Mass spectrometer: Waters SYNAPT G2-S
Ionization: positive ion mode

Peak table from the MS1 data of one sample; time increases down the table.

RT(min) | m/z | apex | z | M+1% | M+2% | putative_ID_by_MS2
3.94 | 131.049 | 4.2e4 | - | - | - |
3.94 | 103.054 | 2.6e4 | - | - | - |
3.94 | 241.068 | 1.4e4 | - | - | - |
3.94 | 233.117 | 1.1e4 | - | - | - |
3.94 | 483.145 | 9.3e3 | 1 | 21 | - |
3.94 | 425.143 | 5.3e3 | 1 | 24 | - |
3.94 | 481.130 | 4.8e3 | - | - | - |
3.94 | 137.060 | 4.2e3 | - | - | - |
3.94 | 251.126 | 3.5e3 | 1 | 14 | - |
3.94 | 118.065 | 3.3e3 | - | - | - |
3.94 | 332.242 | 3.2e3 | - | - | - |
3.94 | 189.091 | 3.1e3 | - | - | - |
3.94 | 215.107 | 3.1e3 | - | - | - |
4.02 | 273.075 | 1.1e4 | - | - | - | C15H13O5+
4.02 | 425.177 | 5.6e3 | - | - | - |
4.02 | 199.180 | 5.1e3 | - | - | - |
4.02 | 185.115 | 4.9e3 | - | - | - |
4.08 | 303.170 | 2.9e3 | - | - | - |
4.16 | 638.022 | 1.7e4 | - | - | - |
4.16 | 265.105 | 4.3e3 | - | - | - |
4.21 | 333.130 | 7.4e3 | - | - | - |
4.21 | 495.196 | 6.9e3 | - | - | - |
4.21 | 133.065 | 2.8e3 | - | - | - |
4.35 | 409.147 | 3.5e3 | 1 | 19 | - |
4.35 | 306.137 | 3.3e3 | - | - | - |
4.35 | 397.146 | 2.7e3 | - | - | - |
4.41 | 130.065 | 1.5e5 | - | - | - | C9H8N+
4.41 | 285.185 | 1.1e4 | - | - | - |
4.41 | 355.172 | 6.9e3 | - | - | - |
4.41 | 315.129 | 6.4e3 | - | - | - |
4.41 | 267.121 | 5.4e3 | - | - | - |
4.41 | 239.180 | 5.4e3 | - | - | - |
4.49 | 369.151 | 1.7e6 | 1 | 15 | 2 | C16H26NaO8+
4.49 | 271.165 | 2.0e5 | 1 | 12 | 1 |
4.49 | 311.149 | 1.7e5 | - | - | - | C16H23O6+
4.49 | 294.150 | 8.6e4 | 1 | 11 | - |
4.49 | 385.124 | 5.0e4 | - | - | - |
4.49 | 265.143 | 4.5e4 | - | - | - |
4.49 | 135.117 | 4.3e4 | - | - | - |
4.49 | 130.050 | 4.1e4 | - | - | - |
4.49 | 107.086 | 2.9e4 | - | - | - |
4.49 | 254.139 | 2.8e4 | - | - | - |
4.49 | 193.120 | 2.7e4 | - | - | - |
4.49 | 153.128 | 2.6e4 | - | - | - |
4.49 | 247.133 | 2.2e4 | - | - | - |
4.49 | 147.077 | 2.2e4 | - | - | - |
4.49 | 129.066 | 2.2e4 | - | - | - |
4.49 | 275.128 | 1.7e4 | - | - | - |
4.49 | 125.096 | 1.6e4 | - | - | - |
4.49 | 391.133 | 1.5e4 | 1 | 19 | - |
4.49 | 184.057 | 1.5e4 | - | - | - |
4.49 | 231.138 | 7.4e3 | - | - | - |
4.49 | 276.122 | 7.1e3 | - | - | - |
4.49 | 118.065 | 6.9e3 | - | - | - |
4.49 | 229.122 | 6.9e3 | - | - | - |
4.49 | 253.154 | 6.8e3 | - | - | - |
4.49 | 105.070 | 6.3e3 | - | - | - |
4.49 | 431.121 | 5.2e3 | - | - | - |
4.49 | 249.148 | 5.1e3 | - | - | - |
4.49 | 219.138 | 4.9e3 | - | - | - |
4.49 | 123.081 | 4.7e3 | - | - | - |
4.49 | 141.018 | 4.4e3 | - | - | - |
4.49 | 163.112 | 4.2e3 | - | - | - |
4.49 | 201.128 | 4.0e3 | - | - | - |
4.49 | 165.128 | 3.8e3 | - | - | - |
4.49 | 159.117 | 3.5e3 | - | - | - |
4.49 | 199.021 | 3.4e3 | - | - | - |
4.49 | 172.976 | 3.4e3 | - | - | - |
4.49 | 145.102 | 3.4e3 | - | - | - |
4.49 | 143.086 | 3.3e3 | - | - | - |
4.49 | 177.127 | 3.2e3 | - | - | - |
4.49 | 205.122 | 3.2e3 | - | - | - |
4.49 | 211.112 | 3.0e3 | - | - | - |
4.49 | 133.101 | 3.0e3 | - | - | - |
4.49 | 203.107 | 2.7e3 | - | - | - |
4.49 | 328.212 | 2.7e3 | - | - | - |
4.55 | 429.172 | 2.9e4 | 1 | 20 | - |
4.55 | 197.081 | 5.5e3 | - | - | - |
4.55 | 221.077 | 5.1e3 | - | - | - |
4.55 | 445.144 | 4.5e3 | - | - | - |
4.55 | 253.142 | 3.8e3 | - | - | - |
4.55 | 149.133 | 3.2e3 | - | - | - |
4.55 | 235.133 | 2.7e3 | - | - | - |
4.76 | 369.151 | 5.8e5 | 1 | 14 | 2 | C16H26NaO8+
4.76 | 311.149 | 3.6e4 | - | - | - |
4.76 | 193.062 | 2.6e4 | - | - | - |
4.76 | 385.122 | 2.2e4 | - | - | - |
4.76 | 391.133 | 2.1e4 | 1 | 17 | - |
4.76 | 135.117 | 1.3e4 | - | - | - |
4.76 | 265.143 | 1.2e4 | - | - | - |
4.76 | 184.057 | 1.1e4 | - | - | - |
4.76 | 107.086 | 1.1e4 | - | - | - |
4.76 | 247.132 | 9.1e3 | - | - | - |
4.76 | 431.122 | 8.1e3 | - | - | - |
4.76 | 286.201 | 5.7e3 | - | - | - |
4.76 | 294.140 | 3.0e3 | - | - | - |
4.82 | 328.211 | 5.1e3 | - | - | - |
4.88 | 473.238 | 3.4e3 | - | - | - |
4.96 | 137.988 | 3.4e3 | 1 | 14 | - |
4.96 | 411.162 | 2.9e3 | - | - | - |
5.01 | 330.227 | 7.6e4 | 1 | 17 | - |
5.01 | 180.102 | 1.0e4 | - | - | - |
5.01 | 151.075 | 3.2e3 | - | - | - |
5.01 | 457.203 | 3.2e3 | - | - | - |
5.01 | 165.091 | 2.8e3 | - | - | - |
5.09 | 303.086 | 4.1e4 | 1 | 17 | - |
5.09 | 267.120 | 3.3e4 | - | - | - |
5.09 | 501.099 | 1.2e4 | 1 | 25 | - |
5.09 | 305.186 | 6.7e3 | 1 | 19 | - |
5.09 | 203.106 | 5.0e3 | - | - | - |
5.09 | 209.117 | 4.0e3 | - | - | - |
5.23 | 450.176 | 3.4e3 | - | - | - |
5.34 | 195.912 | 4.2e3 | - | - | - |
5.34 | 429.172 | 2.7e3 | - | - | - |
5.42 | 286.201 | 8.2e5 | 1 | 13 | - |
5.42 | 227.128 | 2.7e4 | - | - | - |
5.48 | 497.140 | 1.0e4 | - | - | - |
5.48 | 281.117 | 7.2e3 | - | - | - |
5.48 | 299.127 | 4.1e3 | - | - | - |
5.56 | 463.156 | 1.5e5 | - | - | - |
5.56 | 151.076 | 5.2e4 | - | - | - |
5.56 | 330.227 | 2.1e4 | - | - | - |
5.56 | 265.143 | 7.5e3 | - | - | - |
5.56 | 485.138 | 6.1e3 | - | - | - |
5.56 | 229.122 | 5.5e3 | - | - | - |
5.56 | 123.081 | 4.8e3 | - | - | - |
5.56 | 363.104 | 2.9e3 | - | - | - |
5.56 | 203.107 | 2.7e3 | - | - | - |
5.70 | 328.211 | 7.2e3 | - | - | - |
5.70 | 409.145 | 3.7e3 | 1 | 31 | - |
5.81 | 286.201 | 6.4e4 | - | - | - |
5.81 | 130.050 | 6.7e3 | - | - | - |
5.81 | 308.185 | 5.4e3 | - | - | - |
5.89 | 267.121 | 9.9e3 | - | - | - |
5.89 | 327.167 | 3.3e3 | - | - | - |
5.95 | 519.219 | 2.2e5 | - | - | - | C25H36NaO10+
5.95 | 285.185 | 5.9e4 | - | - | - |
5.95 | 331.228 | 5.0e4 | 1 | 20 | - |
5.95 | 565.260 | 3.4e4 | - | - | - |
5.95 | 369.151 | 1.0e4 | - | - | - |
5.95 | 199.148 | 8.8e3 | - | - | - |
5.95 | 227.143 | 7.2e3 | - | - | - |
5.95 | 269.136 | 5.7e3 | - | - | - |
5.95 | 159.117 | 5.6e3 | - | - | - |
5.95 | 411.162 | 4.8e3 | - | - | - |
5.95 | 117.070 | 4.5e3 | - | - | - |
5.95 | 128.062 | 4.4e3 | - | - | - |
5.95 | 143.085 | 4.0e3 | - | - | - |
5.95 | 141.070 | 3.9e3 | - | - | - |
5.95 | 183.117 | 3.5e3 | - | - | - |
5.95 | 423.163 | 3.4e3 | - | - | - |
5.95 | 147.117 | 3.3e3 | - | - | - |
5.95 | 157.102 | 2.9e3 | - | - | - |
6.03 | 330.227 | 5.8e4 | - | - | - |
6.03 | 180.102 | 2.6e4 | 1 | 13 | - |
6.03 | 203.107 | 1.7e4 | - | - | - |
6.03 | 298.201 | 9.2e3 | - | - | - |
6.03 | 469.203 | 8.3e3 | - | - | - |
6.03 | 229.122 | 6.8e3 | - | - | - |
6.03 | 247.133 | 6.2e3 | - | - | - |
6.03 | 372.237 | 5.8e3 | - | - | - |
6.03 | 263.128 | 5.3e3 | - | - | - |
6.03 | 201.127 | 4.6e3 | - | - | - |
6.03 | 187.112 | 3.7e3 | - | - | - |
6.03 | 341.120 | 3.4e3 | - | - | - |
6.03 | 245.116 | 3.3e3 | - | - | - |
6.09 | 435.198 | 2.1e4 | - | - | - |
6.09 | 455.223 | 2.0e4 | - | - | - |
6.09 | 201.164 | 8.4e3 | - | - | - |
6.09 | 463.156 | 6.9e3 | - | - | - |
6.09 | 303.170 | 5.0e3 | - | - | - |
6.09 | 204.087 | 4.2e3 | - | - | - |
6.09 | 477.172 | 3.8e3 | - | - | - |
6.09 | 499.214 | 3.4e3 | - | - | - |
6.09 | 145.101 | 3.3e3 | - | - | - |
6.09 | 435.162 | 3.3e3 | - | - | - |
6.09 | 165.091 | 2.7e3 | - | - | - |
6.17 | 308.185 | 1.2e5 | - | - | - |
6.17 | 347.221 | 8.7e4 | - | - | - |
6.17 | 563.244 | 5.5e4 | - | - | - |
6.17 | 329.211 | 4.2e4 | - | - | - | C21H29O3+
6.17 | 253.143 | 2.0e4 | - | - | - |
6.17 | 314.222 | 1.7e4 | - | - | - |
6.17 | 455.186 | 1.2e4 | - | - | - |
6.17 | 249.111 | 1.0e4 | - | - | - |
6.17 | 317.211 | 7.1e3 | - | - | - |
6.17 | 299.201 | 5.8e3 | - | - | - |
6.17 | 275.126 | 5.5e3 | - | - | - |
6.17 | 385.146 | 5.3e3 | - | - | - |
6.17 | 189.091 | 5.1e3 | - | - | - |
6.17 | 207.101 | 5.1e3 | - | - | - |
6.17 | 123.117 | 5.1e3 | - | - | - |
6.17 | 161.096 | 4.8e3 | - | - | - |
6.17 | 121.065 | 3.5e3 | - | - | - |
6.17 | 293.188 | 3.0e3 | - | - | - |
6.23 | 310.201 | 1.5e6 | 1 | 16 | - |
6.23 | 251.128 | 3.7e4 | 1 | 14 | - |
6.23 | 464.190 | 2.8e4 | - | - | - | C23H30NO9+
6.23 | 273.109 | 1.5e4 | - | - | - |
6.23 | 332.183 | 1.2e4 | - | - | - |
6.23 | 149.096 | 5.8e3 | - | - | - |
6.23 | 351.140 | 5.2e3 | - | - | - |
6.23 | 131.086 | 5.0e3 | - | - | - |
6.23 | 115.054 | 5.0e3 | - | - | - |
6.23 | 449.178 | 4.7e3 | - | - | - |
6.23 | 217.032 | 4.1e3 | - | - | - |
6.23 | 217.159 | 3.8e3 | - | - | - |
6.23 | 289.218 | 3.0e3 | - | - | - |
6.23 | 105.070 | 2.7e3 | - | - | - |
6.29 | 300.216 | 4.7e4 | - | - | - |
6.29 | 593.331 | 2.1e4 | - | - | - |
6.29 | 457.203 | 2.0e4 | - | - | - |
6.29 | 374.253 | 1.4e4 | - | - | - |
6.29 | 507.257 | 9.9e3 | - | - | - |
6.29 | 355.262 | 8.0e3 | - | - | - |
6.29 | 297.167 | 4.4e3 | - | - | - |
6.29 | 373.273 | 4.3e3 | - | - | - |
6.29 | 255.211 | 4.2e3 | - | - | - |
6.29 | 297.221 | 3.4e3 | - | - | - |
6.37 | 288.159 | 6.4e4 | - | - | - |
6.37 | 535.249 | 1.9e4 | - | - | - |
6.37 | 505.239 | 1.9e4 | - | - | - |
6.37 | 274.143 | 1.4e4 | - | - | - |
6.37 | 486.172 | 1.1e4 | - | - | - |
6.37 | 271.205 | 9.5e3 | - | - | - |
6.37 | 285.182 | 9.0e3 | - | - | - |
6.37 | 253.195 | 7.0e3 | - | - | - |
6.37 | 203.070 | 5.5e3 | - | - | - |
6.37 | 409.146 | 4.3e3 | - | - | - |
6.37 | 354.226 | 2.9e3 | - | - | - |
6.43 | 358.258 | 3.7e4 | - | - | - |
6.43 | 367.136 | 3.2e4 | - | - | - |
6.43 | 305.186 | 1.4e4 | - | - | - |
6.43 | 365.120 | 1.3e4 | - | - | - |
6.43 | 412.283 | 9.6e3 | 1 | 36 | - |
6.43 | 199.021 | 8.6e3 | - | - | - |
6.43 | 121.101 | 7.7e3 | - | - | - |
6.43 | 123.117 | 5.2e3 | - | - | - |
6.43 | 235.132 | 3.2e3 | - | - | - |
6.43 | 151.112 | 2.7e3 | - | - | - |
6.51 | 336.216 | 2.2e4 | - | - | - |
6.51 | 453.172 | 9.6e3 | - | - | - |
6.51 | 237.148 | 5.9e3 | - | - | - |
6.51 | 533.234 | 5.3e3 | - | - | - |
6.51 | 293.136 | 5.1e3 | - | - | - |
6.51 | 147.080 | 4.5e3 | - | - | - |
6.51 | 277.142 | 3.8e3 | - | - | - |
6.51 | 135.080 | 3.7e3 | - | - | - |
6.51 | 353.156 | 3.5e3 | - | - | - |
6.51 | 529.261 | 3.5e3 | - | - | - |
6.51 | 119.086 | 2.9e3 | - | - | - |
6.57 | 344.243 | 1.8e4 | - | - | - |
6.57 | 453.207 | 1.6e4 | - | - | - |
6.57 | 435.198 | 1.2e4 | - | - | - |
6.57 | 413.177 | 8.5e3 | 1 | 23 | - |
6.57 | 201.164 | 7.3e3 | - | - | - |
6.57 | 437.177 | 4.6e3 | - | - | - |
6.57 | 337.252 | 4.0e3 | - | - | - |
6.57 | 219.174 | 3.9e3 | - | - | - |
6.66 | 448.304 | 3.2e4 | - | - | - |
6.66 | 153.127 | 1.3e4 | - | - | - |
6.66 | 135.117 | 9.9e3 | - | - | - |
6.66 | 389.119 | 6.2e3 | - | - | - |
6.66 | 371.257 | 3.8e3 | - | - | - |
6.66 | 353.246 | 3.8e3 | - | - | - |
6.72 | 430.294 | 5.2e4 | - | - | - |
6.72 | 512.264 | 1.8e4 | - | - | - |
6.72 | 451.192 | 1.3e4 | - | - | - |
6.72 | 439.192 | 4.7e3 | - | - | - |
6.72 | 549.265 | 4.5e3 | - | - | - |
6.78 | 314.232 | 2.7e5 | - | - | - |
6.78 | 338.232 | 8.5e4 | - | - | - |
6.78 | 356.242 | 5.3e4 | - | - | - |
6.78 | 204.086 | 1.5e4 | - | - | - |
6.78 | 138.055 | 1.4e4 | - | - | - |
6.78 | 295.151 | 6.7e3 | - | - | - |
6.78 | 595.346 | 6.3e3 | - | - | - |
6.78 | 151.076 | 5.2e3 | - | - | - |
6.78 | 191.106 | 4.7e3 | - | - | - |
6.78 | 279.158 | 3.6e3 | - | - | - |
6.86 | 355.263 | 9.3e3 | 1 | 21 | - |
6.86 | 391.135 | 8.2e3 | - | - | - |
6.86 | 235.169 | 3.3e3 | - | - | - |
6.86 | 275.162 | 2.8e3 | - | - | - |
6.92 | 358.258 | 5.0e5 | - | - | - |
6.92 | 591.312 | 2.6e4 | - | - | - |
6.92 | 316.248 | 2.4e4 | - | - | - |
6.92 | 485.234 | 1.4e4 | - | - | - |
6.92 | 169.104 | 1.3e4 | - | - | - |
6.92 | 237.148 | 9.7e3 | - | - | - |
6.92 | 321.166 | 6.2e3 | - | - | - |
6.92 | 161.133 | 6.1e3 | - | - | - |
6.92 | 519.219 | 4.5e3 | - | - | - |
6.92 | 179.143 | 3.3e3 | - | - | - |
6.92 | 183.119 | 2.9e3 | - | - | - |
6.92 | 137.133 | 2.9e3 | - | - | - |
6.92 | 165.091 | 2.9e3 | - | - | - |
7.00 | 261.110 | 7.0e3 | - | - | - |
7.00 | 369.151 | 6.0e3 | - | - | - |
7.00 | 415.192 | 5.6e3 | - | - | - |
7.06 | 255.210 | 5.7e4 | - | - | - |
7.06 | 328.248 | 4.9e4 | 1 | 22 | - |
7.06 | 441.208 | 2.8e4 | - | - | - |
7.06 | 393.151 | 7.2e3 | - | - | - |
7.06 | 251.128 | 7.1e3 | - | - | - |
7.06 | 479.223 | 6.8e3 | - | - | - |
7.06 | 265.177 | 5.0e3 | - | - | - |
7.06 | 437.213 | 4.4e3 | 1 | 25 | - |
7.06 | 215.179 | 4.3e3 | - | - | - |
7.06 | 189.164 | 4.0e3 | - | - | - |
7.06 | 199.148 | 3.6e3 | - | - | - |
7.06 | 413.265 | 3.3e3 | - | - | - |
7.06 | 305.172 | 2.9e3 | - | - | - |
7.14 | 340.248 | 1.2e4 | 1 | 21 | - |
7.14 | 589.296 | 8.8e3 | - | - | - |
7.14 | 384.274 | 4.2e3 | - | - | - |
7.14 | 511.251 | 3.1e3 | - | - | - |
7.20 | 414.300 | 1.5e5 | 1 | 26 | - | C26H40NO3+
7.20 | 357.279 | 4.6e4 | 1 | 25 | 3 |
7.20 | 432.310 | 2.6e4 | - | - | - |
7.20 | 517.220 | 2.0e4 | - | - | - |
7.20 | 339.268 | 9.4e3 | 1 | 22 | - |
7.20 | 321.257 | 3.6e3 | - | - | - |
7.26 | 513.266 | 2.8e4 | - | - | - |
7.26 | 279.232 | 7.7e3 | - | - | - |
7.26 | 443.225 | 4.2e3 | - | - | - |
7.26 | 535.249 | 3.2e3 | - | - | - |
7.34 | 591.313 | 2.7e4 | - | - | - |
7.34 | 342.264 | 2.7e4 | 1 | 19 | - |
7.34 | 533.309 | 4.1e3 | - | - | - |
7.34 | 455.224 | 3.6e3 | - | - | - |
7.47 | 416.316 | 1.1e5 | - | - | - |
7.47 | 552.229 | 3.3e3 | - | - | - |
7.53 | 288.289 | 2.2e4 | - | - | - |
7.53 | 368.278 | 3.5e3 | - | - | - |
7.61 | 414.300 | 4.5e3 | - | - | - |
7.61 | 449.250 | 3.6e3 | 1 | 29 | - |
7.67 | 209.117 | 1.3e4 | - | - | - |
7.67 | 493.275 | 3.6e3 | - | - | - |
7.94 | 316.321 | 5.8e3 | - | - | - |
7.94 | 115.964 | 3.0e3 | - | - | - |
8.08 | 337.234 | 3.6e3 | - | - | - |
8.27 | 359.240 | 8.8e3 | 1 | 19 | - |
8.27 | 139.988 | 6.1e3 | 1 | 13 | - |
8.41 | 332.331 | 1.7e4 | - | - | - |
8.46 | 100.957 | 3.6e3 | - | - | - |
8.54 | 573.341 | 6.8e3 | - | - | - |
8.66 | 365.136 | 3.4e4 | - | - | - |
8.74 | 654.381 | 3.7e4 | - | - | - |
8.74 | 659.372 | 2.5e4 | - | - | - |
8.74 | 630.355 | 1.6e4 | - | - | - |
8.74 | 667.404 | 1.3e4 | - | - | - |
8.74 | 623.378 | 1.2e4 | - | - | - |
8.80 | 565.994 | 1.1e5 | - | - | - |
8.80 | 571.319 | 7.0e4 | - | - | - |
8.80 | 556.644 | 4.6e4 | - | - | - |
8.80 | 579.352 | 4.5e4 | - | - | - |
8.80 | 600.670 | 4.4e4 | - | - | - |
8.80 | 536.643 | 3.4e4 | 3 | 88 | - |
8.80 | 610.355 | 3.3e4 | - | - | - |
8.80 | 793.471 | 2.8e4 | - | - | - |
8.80 | 615.680 | 2.2e4 | - | - | - |
8.80 | 541.968 | 2.1e4 | - | - | - |
8.80 | 557.312 | 2.1e4 | - | - | - |
8.80 | 335.125 | 2.0e4 | - | - | - |
8.80 | 801.458 | 2.0e4 | - | - | - |
8.80 | 535.325 | 9.7e3 | - | - | - |
8.80 | 133.086 | 3.7e3 | - | - | - |
8.80 | 221.138 | 2.8e3 | - | - | - |
8.88 | 683.406 | 2.1e5 | - | - | - |
8.88 | 705.419 | 1.8e5 | 2 | 76 | - |
8.88 | 691.392 | 1.4e5 | - | - | - |
8.88 | 661.393 | 1.3e5 | 2 | 71 | - |
8.88 | 713.406 | 1.3e5 | - | - | - |
8.88 | 669.380 | 8.5e4 | - | - | - |
8.88 | 727.933 | 8.0e4 | - | - | - |
8.88 | 735.419 | 7.7e4 | - | - | - |
8.88 | 639.377 | 5.4e4 | 2 | 67 | - |
8.88 | 724.954 | 4.5e4 | 2 | 76 | - |
8.88 | 749.445 | 4.5e4 | 2 | 83 | - |
8.88 | 757.432 | 3.5e4 | - | - | - |
8.88 | 507.293 | 3.2e4 | - | - | - |
8.88 | 478.278 | 3.2e4 | - | - | - |
8.88 | 746.966 | 2.0e4 | 2 | 84 | - |
8.88 | 521.968 | 1.7e4 | 3 | 88 | - |
8.88 | 779.445 | 1.6e4 | - | - | - |
8.88 | 771.959 | 1.6e4 | - | - | - |
8.88 | 527.293 | 1.0e4 | - | - | - |
8.88 | 658.387 | 6.1e3 | - | - | - |
8.88 | 701.387 | 4.0e3 | - | - | - |
8.88 | 695.930 | 3.4e3 | - | - | - |
8.88 | 177.112 | 3.3e3 | - | - | - |
8.88 | 833.469 | 2.8e3 | - | - | - |
8.94 | 595.353 | 1.3e5 | 2 | 60 | - |
8.94 | 573.341 | 1.1e5 | 1 | 22 | - |
8.94 | 617.366 | 9.2e4 | - | - | - |
8.94 | 603.341 | 7.0e4 | - | - | - |
8.94 | 581.328 | 6.3e4 | - | - | - |
8.94 | 625.354 | 6.0e4 | - | - | - |
8.94 | 551.829 | 3.5e4 | - | - | - |
